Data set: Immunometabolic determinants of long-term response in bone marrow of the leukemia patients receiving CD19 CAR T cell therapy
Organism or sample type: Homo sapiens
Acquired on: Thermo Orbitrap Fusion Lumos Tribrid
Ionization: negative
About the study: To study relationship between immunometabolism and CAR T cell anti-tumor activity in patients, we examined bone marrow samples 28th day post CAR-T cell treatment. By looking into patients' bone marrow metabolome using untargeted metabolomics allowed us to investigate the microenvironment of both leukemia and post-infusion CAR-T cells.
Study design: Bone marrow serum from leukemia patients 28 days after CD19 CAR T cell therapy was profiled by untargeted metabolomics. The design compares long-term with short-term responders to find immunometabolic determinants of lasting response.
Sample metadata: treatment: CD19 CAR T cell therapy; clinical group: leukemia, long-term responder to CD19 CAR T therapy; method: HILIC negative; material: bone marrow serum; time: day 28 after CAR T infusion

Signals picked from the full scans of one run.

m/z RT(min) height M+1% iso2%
440.138 8.52 4.9e5 15 -
230.039 8.52 1.7e5 - -
188.104 8.52 1.0e5 - -
487.179 8.53 6.0e5 22 -
272.995 8.53 4.2e5 12 -
72.009 8.53 8.6e4 - -
567.163 8.53 8.0e4 - -
446.152 8.54 1.2e6 17 3
399.111 8.54 5.3e5 12 -
358.085 8.54 3.3e5 9 -
354.090 8.54 2.1e5 16 -
372.098 8.54 2.0e5 12 -
313.063 8.54 1.6e5 - -
526.136 8.54 1.4e5 - -
485.109 8.54 9.6e4 - -
481.114 8.54 8.3e4 - -
105.032 8.54 7.7e4 - -
440.088 8.54 7.5e4 - -
189.013 8.55 1.7e5 - -
279.000 8.55 1.7e5 14 -
182.013 8.55 1.6e5 - -
279.997 8.55 1.2e5 - -
320.048 8.55 8.2e4 - -
355.978 8.56 1.7e5 - -
337.967 8.56 1.4e5 19 -
161.994 8.56 1.1e5 - -
186.038 8.57 8.2e5 5 -
286.912 8.57 1.4e5 - -
268.041 8.57 1.2e5 - -
148.062 8.58 1.4e5 - -
309.068 8.58 1.2e5 - -
250.982 8.58 9.5e4 - -
258.071 8.58 1.0e6 7 -
340.074 8.58 7.6e4 - -
426.122 8.58 7.3e4 - -
299.097 8.59 1.3e6 8 -
284.099 8.59 9.4e5 11 4
325.125 8.59 2.8e5 12 -
612.301 8.59 2.0e5 26 -
381.101 8.59 1.0e5 - -
412.107 8.59 7.2e4 - -
311.110 8.60 1.2e6 11 -
114.020 8.60 1.1e6 4 -
174.041 8.60 9.6e5 6 -
95.025 8.60 3.3e5 - -
439.118 8.60 2.5e5 - -
293.049 8.60 2.1e5 - -
453.133 8.60 1.6e5 - -
132.043 8.60 1.1e5 - -
111.020 8.60 9.8e4 - -
70.030 8.60 7.3e4 - -
213.049 8.61 1.3e6 6 -
161.046 8.61 1.0e6 6 -
305.012 8.61 4.8e5 10 -
367.085 8.61 2.2e5 - -
295.052 8.61 2.2e5 - -
242.052 8.61 1.6e5 - -
269.088 8.61 1.6e5 - -
161.057 8.61 1.3e5 - -
125.024 8.61 1.3e5 - -
99.009 8.61 1.2e5 - -
277.086 8.61 1.1e5 - -
130.051 8.61 7.1e4 - -
381.139 8.61 6.8e4 - -
473.163 8.62 9.9e5 18 4
188.056 8.62 2.7e5 - -
165.040 8.62 1.5e5 - -
189.005 8.62 1.1e5 - -
246.987 8.62 7.6e4 - -
377.086 8.63 5.4e5 15 32
221.067 8.63 2.7e5 9 -
341.109 8.63 1.7e5 15 -
308.099 8.63 1.7e5 - -
404.105 8.63 1.6e5 - -
344.015 8.63 8.8e4 - -
382.989 8.63 8.8e4 - -
303.070 8.63 7.4e4 - -
377.056 8.63 6.8e4 - -
167.997 8.64 5.7e5 - -
259.013 8.64 1.3e5 - -
189.979 8.64 1.0e5 - -
216.024 8.64 7.7e4 - -
175.072 8.65 3.5e5 - -
368.084 8.65 1.1e5 - -
516.205 8.65 7.8e4 - -
328.124 8.66 7.1e5 9 -
411.127 8.66 1.7e5 - -
296.052 8.66 1.3e5 - -
78.959 8.66 8.2e4 - -
410.127 8.66 8.2e4 - -
256.091 8.67 1.2e6 7 -
371.166 8.67 8.5e5 13 -
342.140 8.67 3.2e5 12 -
349.184 8.67 2.8e5 - -
338.095 8.67 2.4e5 10 -
348.054 8.67 2.1e5 16 -
301.113 8.67 1.4e5 - -
232.047 8.67 1.3e5 - -
453.170 8.67 9.2e4 - -
227.115 8.67 7.5e4 - -
157.062 8.67 7.4e4 - -
147.030 8.68 1.8e5 - -
420.098 8.68 7.7e4 - -
325.114 8.69 1.2e5 - -
361.091 8.69 6.9e4 - -
256.130 8.69 7.7e4 - -
245.114 8.71 1.6e5 - -
267.096 8.71 1.2e5 - -
235.954 8.71 1.1e5 - -
252.979 8.71 8.2e4 - -
236.953 8.71 7.8e4 - -
208.935 8.72 6.7e5 - -
233.924 8.72 2.3e5 9 -
250.982 8.72 1.9e5 - -
194.906 8.72 1.6e5 - -
141.020 8.72 1.4e5 - -
286.912 8.73 3.7e5 - -
210.931 8.73 3.0e5 - -
288.909 8.73 1.5e5 - -
98.972 8.73 1.3e5 - -
262.990 8.73 9.5e4 - -
313.931 8.73 7.9e4 - -
115.004 8.74 2.4e5 - -
205.083 8.74 2.2e5 - -
309.108 8.74 1.3e5 - -
210.969 8.74 7.2e4 - -
209.934 8.74 7.0e4 - -
234.921 8.75 2.1e5 - -
232.979 8.75 2.0e5 - -
194.989 8.75 1.4e5 - -
336.910 8.75 1.0e5 17 -
127.001 8.75 7.3e4 - -
374.895 8.75 7.3e4 - -
234.976 8.76 5.9e5 6 38
154.947 8.76 5.6e5 - -
196.994 8.76 5.4e5 - -
254.982 8.76 4.1e5 - -
292.892 8.76 4.0e5 - -
254.961 8.76 3.1e5 - -
174.954 8.76 2.4e5 - -
173.957 8.76 2.4e5 15 8
314.928 8.76 2.4e5 - -
223.020 8.76 2.2e5 - -
292.946 8.76 1.9e5 - -
113.989 8.76 1.7e5 - -
276.943 8.76 1.2e5 - -
146.966 8.76 1.1e5 - -
156.997 8.76 1.1e5 - -
370.869 8.76 9.4e4 29 22
336.964 8.76 9.2e4 - -
334.939 8.76 8.8e4 - -
299.006 8.76 8.1e4 - -
293.891 8.76 8.0e4 - -
288.947 8.76 7.6e4 - -
141.023 8.76 7.4e4 - -
171.028 8.76 7.0e4 - -
155.002 8.77 4.0e5 - -
256.961 8.77 3.5e5 - -
142.020 8.77 3.1e5 - -
96.976 8.77 2.8e5 - -
305.023 8.77 2.1e5 12 -
310.902 8.77 1.8e5 - -
358.946 8.77 1.3e5 - -
286.951 8.77 1.1e5 - -
387.026 8.77 1.0e5 - -
267.072 8.77 8.3e4 - -
382.101 8.77 7.7e4 - -
396.115 8.78 7.7e4 - -
322.113 8.79 7.0e4 - -
171.006 8.80 2.2e5 - -
253.081 8.80 9.5e4 - -
231.099 8.80 9.4e4 - -
205.009 8.81 2.8e5 6 -
139.038 8.81 2.6e5 - -
287.012 8.81 1.7e5 10 -
166.984 8.81 1.6e5 - -
269.002 8.82 4.1e5 - -
176.044 8.82 3.0e5 7 -
203.030 8.82 1.8e5 - -
269.984 8.82 1.7e5 - -
137.058 8.82 1.1e5 - -
285.033 8.82 1.0e5 - -
351.005 8.82 8.3e4 - -
256.068 8.83 1.7e5 - -
152.002 8.83 1.2e5 - -
336.120 8.85 8.2e4 - -
236.065 8.86 4.3e5 11 -
331.114 8.86 2.3e5 12 -
258.047 8.86 1.8e5 - -
286.912 8.87 1.4e5 - -
235.954 8.87 7.2e4 - -
275.038 8.88 3.6e5 9 -
208.935 8.88 3.4e5 - -
370.087 8.88 2.0e5 15 -
210.931 8.88 1.5e5 - -
286.951 8.88 9.6e4 - -
168.078 8.88 9.3e4 - -
175.025 8.88 7.5e4 - -
508.745 8.89 3.0e5 56 -
213.049 8.89 2.8e5 - -
308.098 8.89 2.0e5 - -
305.012 8.89 1.7e5 - -
347.071 8.89 1.4e5 - -
328.028 8.89 1.1e5 - -
452.056 8.89 1.1e5 - -
409.060 8.89 1.0e5 - -
555.065 8.89 9.3e4 - -
280.212 8.89 9.1e4 - -
87.056 8.89 7.4e4 - -
617.739 8.91 9.8e5 66 -
270.003 8.91 5.8e5 10 37
93.046 8.91 1.3e5 - -
341.966 8.91 1.3e5 - -
175.036 8.91 1.1e5 - -
103.004 8.91 7.3e4 - -
239.115 8.91 7.0e4 - -
110.072 8.91 6.8e4 - -
323.097 8.93 3.5e5 - -
138.971 8.93 1.9e5 - -
362.071 8.93 1.4e5 - -
384.053 8.93 7.2e4 - -
168.028 8.94 1.1e6 5 -
371.001 8.94 4.2e5 10 33
135.030 8.94 3.7e5 - -
528.080 8.94 2.5e5 - -
357.035 8.94 2.3e5 13 39
331.046 8.94 2.2e5 14 -
353.028 8.94 1.9e5 - -
375.019 8.94 1.4e5 - -
506.099 8.94 1.4e5 - -
353.038 8.94 1.2e5 - -
266.005 8.94 1.1e5 - -
351.014 8.94 9.2e4 - -
550.063 8.94 8.5e4 - -
207.015 8.94 8.5e4 - -
85.029 8.94 7.8e4 - -
173.009 8.94 7.5e4 - -
540.037 8.94 6.9e4 - -
349.019 8.95 2.7e5 - -
111.009 8.95 2.6e5 - -
147.043 8.95 1.4e5 - -
114.028 8.95 1.3e5 - -
113.021 8.95 1.1e5 - -
88.988 8.95 8.9e4 - -
331.056 8.95 8.8e4 - -
183.971 8.95 6.8e4 - -
228.049 8.96 4.3e5 - -
244.014 8.96 8.8e4 - -
250.031 8.97 6.7e5 8 -
195.051 8.97 5.7e5 - -
696.774 8.97 2.1e5 68 -
416.179 8.98 7.0e5 - -
661.255 8.98 2.5e5 - -
160.062 8.98 2.4e5 - -
236.078 8.98 2.3e5 - -
171.066 8.98 2.2e5 - -
345.079 8.98 1.8e5 9 -
201.136 8.98 1.8e5 - -
332.034 8.98 1.4e5 - -
117.056 8.98 1.3e5 - -
98.025 8.98 1.2e5 - -
98.972 8.99 7.8e4 - -
210.969 8.99 7.8e4 - -
307.115 9.00 1.4e5 - -
210.931 9.00 1.2e5 - -
256.961 9.00 1.2e5 - -
223.020 9.00 1.1e5 - -
328.028 9.00 9.8e4 - -
305.023 9.00 9.7e4 - -
580.151 9.00 9.5e4 - -
258.047 9.00 8.6e4 - -
155.059 9.00 6.9e4 - -
172.958 9.01 1.3e6 - -
232.925 9.01 5.3e5 - -
154.947 9.01 2.9e5 - -
208.935 9.01 2.9e5 - -
236.065 9.01 2.8e5 10 -
174.954 9.01 1.5e5 - -
173.957 9.01 1.3e5 - -
331.114 9.01 1.3e5 - -
292.892 9.01 1.1e5 - -
232.979 9.01 1.0e5 - -
254.961 9.01 9.6e4 - -
287.987 9.01 9.3e4 - -
104.035 9.01 8.6e4 - -
161.057 9.01 8.5e4 - -
286.912 9.01 7.5e4 - -
233.924 9.01 7.1e4 - -
234.921 9.01 7.0e4 - -
314.928 9.01 7.0e4 - -
217.083 9.02 5.7e5 - -
239.065 9.02 3.2e5 - -
178.973 9.02 2.0e5 - -
274.021 9.02 1.4e5 - -
214.131 9.02 1.3e5 - -
279.072 9.02 1.3e5 - -
194.906 9.02 9.6e4 - -
282.958 9.02 7.1e4 - -
345.029 9.04 1.0e5 - -
323.047 9.04 8.0e4 - -
88.040 9.05 1.3e6 4 -
287.050 9.05 7.7e5 - -
236.015 9.05 4.4e5 - -
251.989 9.05 3.6e5 - -
331.014 9.05 3.5e5 - -
115.004 9.05 3.4e5 5 -
309.032 9.05 2.5e5 - -
273.971 9.05 2.2e5 - -
214.033 9.05 2.0e5 - -
111.009 9.05 1.9e5 - -
300.049 9.05 1.7e5 - -
309.082 9.05 1.6e5 - -
114.020 9.05 1.3e5 - -
229.012 9.05 1.3e5 - -
301.065 9.05 1.2e5 - -
318.018 9.05 1.1e5 - -
331.064 9.05 1.1e5 - -
194.039 9.05 1.0e5 - -
295.953 9.05 9.6e4 - -
300.990 9.05 9.5e4 - -
343.020 9.05 9.4e4 - -
342.969 9.05 8.5e4 - -
154.012 9.05 8.2e4 - -
245.089 9.06 1.2e5 - -
114.028 9.06 1.0e5 - -
355.088 9.06 9.8e4 - -
356.993 9.06 8.1e4 - -
352.997 9.07 2.2e5 18 54
474.037 9.07 7.1e5 16 6
343.995 9.07 2.2e5 12 -
496.020 9.07 1.5e5 - -
186.125 9.08 1.3e6 9 -
247.094 9.08 4.4e5 - -
268.128 9.08 2.2e5 12 -
608.158 9.08 1.2e5 - -
269.076 9.08 8.8e4 - -
306.084 9.08 8.4e4 - -
188.068 9.09 9.5e5 6 -
170.057 9.09 1.2e5 - -
258.038 9.09 8.6e4 - -
96.970 9.10 9.0e5 2 -
78.959 9.10 4.6e5 - -
351.057 9.10 2.9e5 13 -
601.778 9.10 2.1e5 65 -
544.204 9.10 1.4e5 - -
373.039 9.10 7.4e4 - -
386.216 9.12 3.2e5 17 -
156.997 9.12 1.2e5 - -
229.083 9.12 1.1e5 - -
216.928 9.12 7.1e4 - -
254.112 9.13 3.3e5 - -
96.976 9.13 3.0e5 - -
241.094 9.13 1.8e5 - -
292.068 9.13 1.2e5 - -
129.056 9.14 2.3e5 - -
383.120 9.14 2.2e5 16 -
503.162 9.14 1.6e5 23 -
563.184 9.14 1.3e5 22 -
221.067 9.14 1.3e5 - -
263.940 9.14 9.7e4 - -
266.088 9.14 9.7e4 - -
345.008 9.14 9.5e4 - -
341.109 9.14 8.2e4 - -
303.083 9.14 7.9e4 - -
185.057 9.15 1.0e6 8 -
225.049 9.15 5.8e5 - -
334.126 9.15 1.3e5 - -
241.117 9.15 1.2e5 - -
307.053 9.15 1.1e5 - -
141.067 9.15 9.5e4 - -
323.026 9.15 7.8e4 - -
159.114 9.16 6.1e5 7 -
221.155 9.16 1.6e5 16 -
242.176 9.16 1.3e5 - -
259.094 9.16 9.9e4 - -
293.176 9.16 7.5e5 19 -
236.105 9.16 1.8e5 - -
289.068 9.16 9.4e4 - -
271.057 9.16 8.3e4 - -
211.034 9.16 8.1e4 - -
145.062 9.17 4.0e5 6 -
171.041 9.17 2.1e5 - -
256.094 9.18 4.1e5 - -
128.035 9.18 4.1e5 6 -
378.090 9.18 1.9e5 14 -
416.046 9.18 1.0e5 - -
394.063 9.18 1.0e5 - -
303.131 9.18 8.9e4 - -
247.094 9.18 7.6e4 - -
217.083 9.18 7.5e4 - -
187.120 9.19 2.4e5 9 -
233.078 9.20 1.1e6 8 -
255.060 9.20 2.3e5 - -
309.171 9.20 1.1e5 - -
337.064 9.20 1.1e5 - -
355.088 9.20 1.0e5 - -
73.030 9.21 5.4e5 - -
245.984 9.21 8.9e4 - -
317.110 9.22 6.4e5 - -
203.067 9.22 4.6e5 8 -
